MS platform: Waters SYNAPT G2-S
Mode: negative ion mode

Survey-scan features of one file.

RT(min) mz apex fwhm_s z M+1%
13.97 396.846 5.7e2 9 - -
13.97 198.901 5.5e2 8 - -
13.97 257.918 5.3e2 17 - -
13.97 412.820 5.0e2 5 - -
13.97 460.861 4.9e2 9 - -
13.97 530.820 4.9e2 16 - -
13.97 177.903 4.8e2 9 - -
13.97 528.843 4.7e2 6 - -
13.97 656.803 4.3e2 12 - -
13.97 580.794 4.2e2 8 - -
13.97 150.938 4.1e2 20 - -
13.99 275.899 9.5e2 4 - -
13.99 608.786 8.9e2 4 - -
13.99 341.838 8.9e2 4 - -
13.99 476.831 8.6e2 7 - -
13.99 544.777 8.6e2 4 - -
13.99 464.801 8.5e2 4 - -
13.99 668.757 8.3e2 5 - -
13.99 101.952 7.7e2 4 - -
13.99 522.826 7.2e2 6 - -
13.99 444.819 7.1e2 4 - -
13.99 510.807 6.8e2 6 - -
13.99 582.798 6.6e2 5 - -
13.99 309.861 6.6e2 4 - -
13.99 590.813 6.5e2 9 - -
13.99 460.855 6.4e2 8 - -
13.99 478.829 6.2e2 5 - -
13.99 467.817 5.4e2 6 - -
13.99 354.857 4.6e2 6 - -
13.99 104.929 4.6e2 10 - -
13.99 422.846 4.5e2 10 - -
13.99 195.913 4.5e2 17 - -
13.99 530.766 4.4e2 8 - -
13.99 148.939 4.4e2 6 - -
13.99 754.710 3.9e2 6 - -
13.99 546.791 3.3e2 20 - -
13.99 610.759 2.8e2 11 - -
14.01 468.814 8.9e2 5 - -
14.01 536.804 8.6e2 5 - -
14.01 492.766 7.9e2 6 - -
